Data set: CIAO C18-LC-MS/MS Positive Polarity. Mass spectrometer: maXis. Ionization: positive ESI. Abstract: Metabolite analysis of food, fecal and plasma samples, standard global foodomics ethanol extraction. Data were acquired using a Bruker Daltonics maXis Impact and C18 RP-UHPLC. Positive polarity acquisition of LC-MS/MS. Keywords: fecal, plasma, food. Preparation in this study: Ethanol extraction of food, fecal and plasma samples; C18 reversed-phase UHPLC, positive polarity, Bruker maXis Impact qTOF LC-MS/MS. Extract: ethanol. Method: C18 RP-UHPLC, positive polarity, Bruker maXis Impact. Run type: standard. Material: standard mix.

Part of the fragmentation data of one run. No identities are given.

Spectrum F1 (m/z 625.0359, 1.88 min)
| mz | Relative intensity (%) |
| :--- | :--- |
| 623.031 | 19 |
| 622.029 | 100 |
| 558.017 | 4 |
| 540.006 | 12 |
| 477.989 | 5 |
| 475.994 | 3 |
| 455.988 | 2 |
| 393.971 | 2 |

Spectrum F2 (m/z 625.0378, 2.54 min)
| mz | Relative intensity (%) |
| :--- | :--- |
| 623.031 | 18 |
| 622.029 | 100 |
| 558.017 | 4 |
| 540.006 | 12 |
| 477.989 | 5 |
| 475.993 | 3 |
| 455.987 | 2 |
| 393.971 | 3 |

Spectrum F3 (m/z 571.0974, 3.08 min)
| mz | Relative intensity (%) |
| :--- | :--- |
| 325.163 | 4 |
| 325.131 | 4 |
| 308.980 | 6 |
| 303.073 | 6 |
| 302.078 | 15 |
| 301.073 | 100 |
| 295.151 | 8 |
| 295.116 | 14 |
| 295.013 | 5 |
| 293.136 | 9 |
| 293.013 | 25 |
| 291.121 | 6 |
| 271.038 | 5 |
| 156.010 | 8 |

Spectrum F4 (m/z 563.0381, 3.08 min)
| mz | Relative intensity (%) |
| :--- | :--- |
| 326.993 | 9 |
| 323.150 | 12 |
| 301.074 | 19 |
| 295.153 | 34 |
| 295.114 | 16 |
| 295.008 | 15 |
| 294.019 | 19 |
| 293.170 | 14 |
| 293.132 | 9 |
| 293.013 | 100 |
| 291.126 | 12 |
| 285.135 | 9 |
| 283.151 | 10 |
| 156.011 | 16 |

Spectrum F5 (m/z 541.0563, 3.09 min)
| mz | Relative intensity (%) |
| :--- | :--- |
| 309.132 | 5 |
| 301.073 | 11 |
| 295.152 | 8 |
| 295.120 | 5 |
| 273.026 | 6 |
| 272.036 | 11 |
| 271.032 | 79 |
| 269.137 | 17 |
| 268.123 | 5 |
| 267.122 | 21 |
| 157.016 | 5 |
| 156.012 | 100 |
| 108.045 | 17 |
| 92.050 | 5 |

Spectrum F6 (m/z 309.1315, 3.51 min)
| mz | Relative intensity (%) |
| :--- | :--- |
| 309.131 | 14 |
| 307.150 | 9 |
| 283.083 | 9 |
| 282.076 | 53 |
| 253.144 | 8 |
| 239.088 | 18 |
| 238.086 | 100 |
| 237.113 | 9 |
| 211.059 | 13 |
| 210.092 | 30 |
| 210.056 | 31 |
| 182.061 | 18 |
| 149.095 | 8 |
| 123.081 | 9 |

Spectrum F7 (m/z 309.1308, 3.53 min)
| mz | Relative intensity (%) |
| :--- | :--- |
| 309.131 | 11 |
| 307.151 | 16 |
| 283.077 | 12 |
| 282.077 | 46 |
| 253.141 | 8 |
| 251.124 | 10 |
| 249.114 | 9 |
| 239.088 | 15 |
| 238.086 | 100 |
| 215.101 | 8 |
| 210.092 | 23 |
| 210.055 | 32 |
| 181.085 | 8 |
| 123.079 | 15 |

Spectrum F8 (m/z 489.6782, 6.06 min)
| mz | Relative intensity (%) |
| :--- | :--- |
| 489.678 | 7 |
| 388.106 | 9 |
| 370.098 | 7 |
| 343.122 | 10 |
| 342.118 | 100 |
| 334.114 | 9 |
| 333.113 | 79 |
| 328.102 | 56 |
| 319.097 | 32 |
| 316.086 | 6 |
| 314.087 | 33 |
| 305.081 | 14 |
| 269.099 | 10 |
| 268.097 | 53 |

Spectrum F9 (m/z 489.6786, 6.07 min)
| mz | Relative intensity (%) |
| :--- | :--- |
| 388.106 | 10 |
| 370.099 | 9 |
| 343.121 | 10 |
| 342.118 | 100 |
| 334.114 | 10 |
| 333.113 | 84 |
| 329.106 | 7 |
| 328.102 | 62 |
| 319.097 | 36 |
| 316.085 | 7 |
| 314.086 | 31 |
| 305.082 | 15 |
| 269.101 | 12 |
| 268.098 | 62 |

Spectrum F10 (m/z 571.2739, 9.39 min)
| mz | Relative intensity (%) |
| :--- | :--- |
| 329.158 | 52 |
| 325.164 | 42 |
| 313.163 | 40 |
| 267.118 | 39 |
| 255.121 | 37 |
| 223.094 | 49 |
| 209.079 | 48 |
| 197.080 | 62 |
| 195.102 | 71 |
| 193.084 | 42 |
| 181.084 | 87 |
| 139.073 | 36 |
| 137.057 | 56 |
| 123.043 | 100 |

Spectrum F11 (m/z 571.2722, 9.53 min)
| mz | Relative intensity (%) |
| :--- | :--- |
| 329.157 | 82 |
| 325.161 | 36 |
| 283.114 | 36 |
| 255.122 | 35 |
| 237.111 | 43 |
| 235.131 | 37 |
| 209.079 | 58 |
| 197.079 | 52 |
| 195.100 | 37 |
| 193.085 | 39 |
| 181.084 | 74 |
| 137.057 | 45 |
| 123.080 | 44 |
| 123.043 | 100 |

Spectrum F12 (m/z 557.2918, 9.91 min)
| mz | Relative intensity (%) |
| :--- | :--- |
| 555.276 | 35 |
| 313.164 | 36 |
| 311.146 | 48 |
| 295.152 | 36 |
| 255.121 | 42 |
| 251.124 | 38 |
| 237.110 | 39 |
| 235.131 | 40 |
| 197.079 | 37 |
| 195.101 | 39 |
| 181.084 | 100 |
| 137.058 | 36 |
| 123.080 | 72 |
| 123.042 | 96 |
